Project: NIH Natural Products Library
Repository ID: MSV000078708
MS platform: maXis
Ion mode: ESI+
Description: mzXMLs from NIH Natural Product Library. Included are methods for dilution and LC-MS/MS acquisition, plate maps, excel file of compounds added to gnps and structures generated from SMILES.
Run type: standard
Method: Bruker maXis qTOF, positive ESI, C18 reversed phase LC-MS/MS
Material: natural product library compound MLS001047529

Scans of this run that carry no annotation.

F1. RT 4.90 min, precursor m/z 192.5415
mass_to_charge: 97.916; int: 36
mass_to_charge: 103.958; int: 60
mass_to_charge: 118.042; int: 58
mass_to_charge: 119.006; int: 56
mass_to_charge: 141.006; int: 53
mass_to_charge: 142.857; int: 51
mass_to_charge: 143.050; int: 43
mass_to_charge: 162.030; int: 60
mass_to_charge: 171.045; int: 74
mass_to_charge: 184.988; int: 100

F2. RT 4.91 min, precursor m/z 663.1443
mass_to_charge: 226.954; int: 16
mass_to_charge: 242.014; int: 22
mass_to_charge: 243.006; int: 18
mass_to_charge: 282.261; int: 18
mass_to_charge: 309.075; int: 100
mass_to_charge: 310.077; int: 71
mass_to_charge: 337.057; int: 17
mass_to_charge: 347.043; int: 18
mass_to_charge: 383.830; int: 16
mass_to_charge: 474.134; int: 20

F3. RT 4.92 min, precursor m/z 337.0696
mass_to_charge: 101.944; int: 30
mass_to_charge: 215.055; int: 29
mass_to_charge: 239.000; int: 100
mass_to_charge: 240.978; int: 22
mass_to_charge: 254.021; int: 46
mass_to_charge: 255.110; int: 47
mass_to_charge: 257.008; int: 28
mass_to_charge: 267.112; int: 40
mass_to_charge: 277.957; int: 50
mass_to_charge: 319.042; int: 28

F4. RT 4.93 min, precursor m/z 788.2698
mass_to_charge: 224.009; int: 25
mass_to_charge: 225.011; int: 8
mass_to_charge: 297.814; int: 6
mass_to_charge: 309.075; int: 100
mass_to_charge: 310.078; int: 22
mass_to_charge: 311.084; int: 7
mass_to_charge: 502.182; int: 19
mass_to_charge: 502.246; int: 6
mass_to_charge: 503.188; int: 16
mass_to_charge: 525.168; int: 6

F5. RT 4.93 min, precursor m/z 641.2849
mass_to_charge: 166.114; int: 10
mass_to_charge: 206.060; int: 9
mass_to_charge: 286.089; int: 18
mass_to_charge: 353.035; int: 12
mass_to_charge: 403.126; int: 10
mass_to_charge: 434.199; int: 17
mass_to_charge: 518.665; int: 9
mass_to_charge: 536.169; int: 11
mass_to_charge: 537.152; int: 10
mass_to_charge: 641.284; int: 100

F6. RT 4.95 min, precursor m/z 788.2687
mass_to_charge: 224.009; int: 23
mass_to_charge: 225.010; int: 9
mass_to_charge: 242.017; int: 7
mass_to_charge: 309.073; int: 100
mass_to_charge: 309.134; int: 7
mass_to_charge: 310.077; int: 58
mass_to_charge: 313.225; int: 6
mass_to_charge: 502.184; int: 28
mass_to_charge: 503.194; int: 13
mass_to_charge: 504.191; int: 9

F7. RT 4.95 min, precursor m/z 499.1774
mass_to_charge: 140.108; int: 34
mass_to_charge: 196.066; int: 29
mass_to_charge: 197.057; int: 45
mass_to_charge: 224.065; int: 59
mass_to_charge: 240.084; int: 32
mass_to_charge: 250.080; int: 35
mass_to_charge: 269.081; int: 100
mass_to_charge: 291.071; int: 29
mass_to_charge: 295.097; int: 40
mass_to_charge: 434.192; int: 34

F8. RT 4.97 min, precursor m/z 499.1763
mass_to_charge: 196.066; int: 83
mass_to_charge: 206.052; int: 89
mass_to_charge: 224.062; int: 73
mass_to_charge: 250.083; int: 64
mass_to_charge: 269.082; int: 100
mass_to_charge: 295.099; int: 67
mass_to_charge: 316.281; int: 57
mass_to_charge: 340.122; int: 66
mass_to_charge: 434.190; int: 89
mass_to_charge: 435.206; int: 72

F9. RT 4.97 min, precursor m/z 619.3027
mass_to_charge: 127.944; int: 20
mass_to_charge: 140.106; int: 29
mass_to_charge: 269.080; int: 100
mass_to_charge: 270.079; int: 44
mass_to_charge: 295.098; int: 58
mass_to_charge: 337.070; int: 22
mass_to_charge: 340.127; int: 19
mass_to_charge: 434.197; int: 97
mass_to_charge: 435.193; int: 32
mass_to_charge: 461.207; int: 24

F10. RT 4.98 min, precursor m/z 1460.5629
mass_to_charge: 224.007; int: 6
mass_to_charge: 310.892; int: 8
mass_to_charge: 484.140; int: 6
mass_to_charge: 502.184; int: 100
mass_to_charge: 503.188; int: 43
mass_to_charge: 504.196; int: 22
mass_to_charge: 505.196; int: 8
mass_to_charge: 524.164; int: 28
mass_to_charge: 525.164; int: 8
mass_to_charge: 536.174; int: 7

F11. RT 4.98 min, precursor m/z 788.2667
mass_to_charge: 224.006; int: 17
mass_to_charge: 309.073; int: 76
mass_to_charge: 310.075; int: 26
mass_to_charge: 434.196; int: 13
mass_to_charge: 502.184; int: 100
mass_to_charge: 503.187; int: 28
mass_to_charge: 504.185; int: 30
mass_to_charge: 518.131; int: 22
mass_to_charge: 524.173; int: 12
mass_to_charge: 536.159; int: 13

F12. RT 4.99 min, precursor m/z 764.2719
mass_to_charge: 140.109; int: 4
mass_to_charge: 269.081; int: 8
mass_to_charge: 270.050; int: 17
mass_to_charge: 285.077; int: 100
mass_to_charge: 286.079; int: 22
mass_to_charge: 287.078; int: 6
mass_to_charge: 295.097; int: 7
mass_to_charge: 340.122; int: 6
mass_to_charge: 434.197; int: 27
mass_to_charge: 435.191; int: 7
